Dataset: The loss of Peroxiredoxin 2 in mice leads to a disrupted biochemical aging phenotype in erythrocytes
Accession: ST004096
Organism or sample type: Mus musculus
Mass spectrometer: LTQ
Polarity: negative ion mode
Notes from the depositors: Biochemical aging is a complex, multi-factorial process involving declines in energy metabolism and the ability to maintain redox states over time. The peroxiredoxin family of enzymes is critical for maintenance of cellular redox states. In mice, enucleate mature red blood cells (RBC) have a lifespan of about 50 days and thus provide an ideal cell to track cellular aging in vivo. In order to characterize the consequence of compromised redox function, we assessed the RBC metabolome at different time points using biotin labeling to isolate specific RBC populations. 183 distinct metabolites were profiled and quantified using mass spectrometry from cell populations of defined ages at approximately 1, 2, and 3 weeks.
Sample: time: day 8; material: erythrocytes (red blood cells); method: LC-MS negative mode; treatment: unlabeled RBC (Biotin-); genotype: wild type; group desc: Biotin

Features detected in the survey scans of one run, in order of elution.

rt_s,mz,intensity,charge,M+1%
325,723.5,5.4e3,-,-
325,768.3,3.7e3,-,-
325,249.3,1.3e4,-,-
325,396.4,1.2e4,-,-
325,342.5,1.1e4,-,-
325,499.4,1.1e4,-,-
325,558.6,1.1e4,-,-
325,852.4,1.0e4,1,58
325,694.5,1.0e4,-,-
325,391.3,9.7e3,-,-
325,419.8,9.0e3,-,-
325,434.2,8.2e3,-,-
325,604.6,7.9e3,-,-
325,862.8,6.8e3,-,-
325,749.8,6.4e3,-,-
325,533.1,6.4e3,-,-
325,844.0,6.3e3,-,-
325,263.2,6.2e3,-,-
325,708.9,5.9e3,-,-
325,247.2,5.7e3,-,-
325,644.6,4.5e3,-,-
325,642.2,3.7e3,-,-
326,440.3,1.6e4,-,-
326,581.4,1.2e4,-,-
326,835.7,1.1e4,-,-
326,463.6,1.0e4,-,-
326,608.7,1.0e4,1,52
326,432.0,9.6e3,-,-
326,360.4,8.3e3,-,-
326,390.2,8.0e3,-,-
326,500.2,7.0e3,-,-
326,593.4,6.6e3,-,-
326,193.3,6.6e3,-,-
326,196.2,6.4e3,-,-
326,716.6,5.9e3,-,-
326,735.7,4.3e3,-,-
326,548.4,3.4e3,-,-
326,338.6,1.6e4,-,-
326,442.5,1.2e4,-,-
326,212.2,9.9e3,-,-
326,202.2,6.0e3,-,-
326,860.3,6.0e3,-,-
326,600.5,5.0e3,-,-
326,871.4,4.3e3,-,-
326,707.8,4.2e3,-,-
327,496.2,1.5e4,-,-
327,721.6,1.0e4,-,-
327,168.2,9.6e3,-,-
327,312.6,9.4e3,-,-
327,464.6,7.9e3,-,-
327,478.4,7.9e3,-,-
327,322.3,6.3e3,-,-
327,765.5,3.5e3,-,-
327,387.3,9.1e3,-,-
327,520.6,9.0e3,-,-
327,111.1,8.4e3,-,-
327,278.3,7.6e3,-,-
327,139.2,6.8e3,-,-
327,428.8,6.6e3,-,-
327,652.9,6.3e3,-,-
327,845.6,5.7e3,-,-
327,336.3,4.8e3,-,-
327,484.4,4.4e3,-,-
327,704.7,4.2e3,-,-
327,419.4,1.4e4,-,-
327,884.0,1.1e4,-,-
327,510.4,9.5e3,-,-
327,619.4,8.8e3,-,-
327,465.4,8.4e3,-,-
327,731.5,7.3e3,-,-
327,661.9,6.9e3,-,-
327,695.4,6.1e3,-,-
327,362.4,5.7e3,-,-
328,413.8,9.1e3,-,-
328,296.3,8.7e3,-,-
328,658.4,7.5e3,-,-
328,443.5,7.1e3,-,-
328,370.4,6.9e3,-,-
328,194.2,5.7e3,-,-
328,503.7,4.8e3,-,-
328,639.5,4.4e3,-,-
328,563.5,4.3e3,-,-
328,674.6,4.0e3,-,-
328,711.5,3.8e3,-,-
328,138.2,1.3e4,-,-
328,429.6,1.1e4,-,-
328,392.3,9.9e3,-,-
328,383.4,7.9e3,-,-
328,543.3,7.7e3,-,-
328,708.5,7.5e3,-,-
328,879.0,7.0e3,-,-
328,877.9,6.7e3,-,-
328,561.6,1.6e4,-,-
328,618.5,1.4e4,-,-
328,818.1,1.3e4,1,69
328,114.2,1.2e4,-,-
328,230.3,1.1e4,-,-
328,435.2,1.0e4,-,-
328,126.2,8.8e3,-,-
328,388.1,8.8e3,-,-
328,574.2,7.4e3,-,-
328,210.1,7.2e3,-,-
328,108.2,6.1e3,-,-
328,274.3,4.2e3,-,-
329,584.1,1.6e4,-,-
329,375.3,1.3e4,-,-
329,430.2,1.3e4,-,-
329,468.5,1.2e4,-,-
329,469.2,1.1e4,-,-
329,702.2,1.0e4,-,-
329,727.3,9.1e3,-,-
329,597.5,8.6e3,-,-
329,774.5,8.1e3,-,-
329,722.6,7.5e3,-,-
329,775.6,7.5e3,-,-
329,540.4,7.5e3,-,-
329,552.8,7.3e3,-,-
329,499.4,7.0e3,-,-
329,765.7,7.0e3,-,-
329,651.7,6.2e3,-,-
329,821.3,6.1e3,-,-
329,666.7,6.1e3,-,-
329,769.4,5.7e3,-,-
329,514.6,5.5e3,-,-
329,372.8,1.5e4,-,-
329,870.3,1.4e4,-,-
329,919.9,1.3e4,-,-
329,793.4,1.3e4,-,-
329,377.6,1.1e4,-,-
329,583.8,1.1e4,-,-
329,368.5,9.0e3,-,-
329,589.6,8.8e3,-,-
329,857.2,8.7e3,-,-
329,505.5,8.4e3,-,-
329,469.8,7.2e3,-,-
329,458.3,6.9e3,-,-
329,240.3,5.1e3,-,-
329,696.7,5.0e3,-,-
330,374.3,1.4e4,-,-
330,599.1,1.1e4,-,-
330,485.3,1.0e4,-,-
330,412.9,9.2e3,-,-
330,608.5,5.0e3,-,-
330,548.6,2.8e3,-,-
330,204.2,2.7e3,-,-
330,433.2,1.2e4,-,-
330,860.7,1.2e4,-,-
330,425.4,1.1e4,-,-
330,592.6,9.5e3,-,-
330,845.6,7.6e3,-,-
330,849.4,4.8e3,-,-
330,596.9,4.6e3,-,-
330,824.1,4.5e3,-,-
330,752.5,4.1e3,-,-
330,678.8,4.1e3,-,-
330,363.3,1.4e4,-,-
330,495.2,1.4e4,-,-
330,588.5,1.3e4,-,-
330,419.5,1.2e4,-,-
330,231.2,8.8e3,-,-
330,805.7,6.9e3,-,-
330,564.8,6.8e3,-,-
330,503.4,6.2e3,-,-
330,438.5,6.0e3,-,-
330,675.9,6.0e3,-,-
330,410.5,5.8e3,-,-
330,644.3,5.8e3,-,-
330,526.4,3.8e3,-,-
331,538.5,1.3e4,-,-
331,356.3,1.1e4,-,-
331,513.6,8.1e3,-,-
331,627.3,7.3e3,-,-
331,613.4,7.2e3,1,45
331,217.1,5.3e3,-,-
331,552.3,5.2e3,-,-
331,216.3,5.0e3,-,-
331,601.7,4.6e3,-,-
331,508.5,4.5e3,-,-
331,451.6,4.4e3,-,-
331,401.1,1.0e4,-,-
331,633.2,1.0e4,-,-
331,594.3,8.3e3,-,-
331,272.4,7.7e3,-,-
331,599.9,4.8e3,-,-
331,751.8,4.0e3,-,-
331,761.6,1.3e4,-,-
331,498.4,6.7e3,-,-
331,462.5,6.1e3,-,-
331,854.5,5.5e3,-,-
332,395.0,1.4e4,-,-
332,245.2,1.2e4,-,-
332,153.1,9.7e3,-,-
332,377.2,8.2e3,-,-
332,273.4,7.7e3,-,-
332,633.8,7.5e3,-,-
332,695.1,6.9e3,-,-
332,744.5,6.2e3,-,-
332,452.3,5.8e3,-,-
332,497.1,4.8e3,-,-
332,766.8,4.8e3,-,-
332,904.8,3.0e3,-,-
332,603.1,2.3e3,-,-
332,362.8,6.7e3,-,-
332,507.7,6.0e3,-,-
332,706.5,5.8e3,-,-
332,260.1,4.1e3,-,-
332,803.7,4.0e3,-,-
332,596.5,3.7e3,-,-
333,621.7,1.4e4,-,-
333,887.7,8.4e3,-,-
333,294.2,7.0e3,-,-
333,886.4,6.6e3,-,-
333,682.2,5.0e3,-,-
333,705.2,4.7e3,-,-
333,656.4,4.3e3,-,-
333,342.2,4.2e3,-,-
333,467.4,3.9e3,-,-
333,236.7,3.4e3,-,-
333,702.6,2.6e3,-,-
333,690.6,1.1e4,-,-
333,861.5,9.8e3,-,-
333,705.8,5.8e3,-,-
333,688.2,4.3e3,-,-
333,427.1,1.4e4,1,31
333,461.1,1.2e4,-,-
333,471.3,9.1e3,-,-
333,691.5,9.0e3,-,-
333,796.3,7.6e3,-,-
333,344.2,7.4e3,-,-
333,882.1,6.3e3,-,-
333,837.5,6.1e3,-,-
333,639.0,5.3e3,-,-
333,731.7,4.6e3,-,-
333,610.6,4.3e3,-,-
333,224.2,3.9e3,-,-
333,892.6,3.5e3,-,-
334,506.5,1.1e4,-,-
334,162.2,9.3e3,-,-
334,640.1,6.2e3,-,-
334,160.2,5.8e3,-,-
334,666.2,5.2e3,-,-
334,208.2,1.6e4,-,-
334,479.4,1.2e4,-,-
334,324.1,1.1e4,-,-
334,619.8,1.1e4,-,-
334,168.2,1.0e4,-,-
334,464.3,9.2e3,-,-
334,828.4,8.2e3,-,-
334,843.4,8.2e3,-,-
334,622.8,7.8e3,-,-
334,221.2,7.4e3,-,-
334,617.7,6.3e3,-,-
334,342.4,6.0e3,-,-
334,457.7,5.2e3,-,-
334,421.4,4.5e3,-,-
334,740.6,1.2e4,-,-
334,858.3,1.1e4,-,-
334,505.6,8.1e3,-,-
334,720.7,5.8e3,-,-
334,156.2,5.3e3,-,-
334,203.2,4.2e3,-,-
334,537.4,3.7e3,-,-
334,388.2,3.3e3,-,-
335,887.0,1.2e4,-,-
335,481.3,9.0e3,-,-
335,419.2,8.7e3,-,-
335,210.2,7.8e3,-,-
335,847.4,7.2e3,-,-
335,818.4,6.7e3,-,-
335,653.4,6.6e3,-,-
335,397.4,6.0e3,-,-
335,746.8,5.6e3,-,-
335,903.5,5.0e3,-,-
335,595.4,5.0e3,-,-
335,492.9,3.7e3,-,-
335,441.3,1.4e4,-,-
335,877.7,1.2e4,-,-
335,480.5,1.1e4,-,-
335,383.4,7.9e3,-,-
335,570.1,7.3e3,-,-
335,786.5,5.6e3,-,-
336,856.6,1.4e4,-,-
336,437.3,1.4e4,-,-
336,396.4,1.2e4,-,-
336,778.5,9.0e3,-,-
336,441.7,7.9e3,-,-
336,463.4,6.8e3,-,-
336,334.5,4.6e3,-,-
336,842.9,1.5e4,-,-
336,258.8,1.3e4,-,-
336,846.1,1.2e4,-,-
336,871.3,1.1e4,-,-
336,679.9,1.1e4,-,-
336,181.1,9.5e3,-,-
336,882.5,8.7e3,-,-
336,263.2,6.3e3,-,-
337,883.6,1.6e4,-,-
337,716.6,1.6e4,-,-
337,440.3,1.3e4,-,-
337,575.3,1.3e4,-,-
337,899.5,1.2e4,-,-
337,116.2,1.2e4,-,-
337,193.2,1.0e4,-,-
337,800.5,1.0e4,-,-
337,556.3,8.5e3,-,-
337,108.1,8.2e3,-,-
337,341.7,7.1e3,-,-
337,192.2,6.8e3,-,-
337,435.4,6.5e3,-,-
337,697.7,1.6e4,-,-
337,722.6,1.6e4,-,-
337,841.5,1.4e4,-,-
337,442.9,1.4e4,-,-
337,722.1,1.4e4,-,-
337,235.1,1.4e4,-,-
337,424.5,1.1e4,-,-
337,196.1,1.0e4,-,-
337,427.5,1.0e4,-,-
337,574.5,8.7e3,-,-
337,523.5,8.7e3,-,-
337,490.3,7.2e3,-,-
337,458.5,6.9e3,-,-
337,706.8,6.5e3,-,-
337,881.7,1.6e4,-,-
337,408.2,1.5e4,-,-
337,889.1,1.5e4,-,-
337,746.5,1.4e4,-,-
337,573.6,1.4e4,-,-
337,784.9,1.3e4,-,-
337,338.4,1.2e4,-,-
337,878.5,9.6e3,-,-
337,130.2,7.6e3,-,-
337,444.2,7.5e3,-,-
337,563.8,7.2e3,-,-
337,670.3,4.4e3,-,-
338,723.3,1.6e4,-,-
338,443.3,1.1e4,-,-
338,111.1,1.1e4,-,-
338,100.3,9.8e3,-,-
338,209.1,8.4e3,-,-
338,823.3,5.2e3,-,-
338,152.2,1.3e4,-,-
338,686.4,1.2e4,-,-
338,752.3,1.1e4,-,-
338,420.2,1.1e4,-,-
338,154.2,8.9e3,-,-
338,844.4,7.3e3,-,-
338,275.1,6.6e3,-,-
338,155.1,1.6e4,-,-
338,244.1,1.4e4,-,-
338,381.3,1.4e4,1,37
338,162.2,1.4e4,-,-
338,667.3,1.1e4,-,-
338,785.6,1.1e4,-,-
338,784.5,9.7e3,-,-
338,386.7,9.4e3,-,-
338,125.2,8.8e3,-,-
338,480.5,7.8e3,-,-
338,340.5,7.2e3,-,-
338,432.5,6.8e3,-,-
338,815.2,4.9e3,-,-
339,343.2,1.4e4,-,-
339,615.1,1.4e4,-,-
339,538.5,1.4e4,-,-
339,326.5,9.8e3,-,-
339,687.2,9.5e3,-,-
339,616.3,9.0e3,-,-
339,802.1,8.9e3,1,48
339,691.0,8.0e3,-,-
339,272.4,7.5e3,-,-
339,675.2,6.2e3,-,-
339,554.5,4.2e3,-,-
339,553.3,4.1e3,-,-
339,539.5,1.5e4,-,-
339,460.5,1.2e4,-,-
339,367.4,1.2e4,-,-
339,177.3,1.1e4,-,-
339,804.2,8.9e3,-,-
339,174.3,8.8e3,-,-
339,451.1,7.0e3,-,-
339,160.2,6.1e3,-,-
339,376.2,5.2e3,-,-
340,373.4,1.4e4,-,-
340,141.2,1.1e4,-,-
340,887.3,1.1e4,-,-
340,877.8,1.0e4,-,-
340,780.3,9.0e3,-,-
340,375.1,8.6e3,-,-
340,449.7,8.2e3,-,-
340,645.5,8.1e3,-,-
340,464.5,6.5e3,-,-
340,389.3,5.8e3,-,-
340,612.5,5.8e3,-,-
340,434.6,3.0e3,-,-
340,506.5,1.2e4,-,-
340,709.3,1.1e4,-,-
340,448.5,8.6e3,-,-
340,296.5,8.5e3,-,-
340,391.4,7.3e3,-,-
340,273.3,7.0e3,-,-
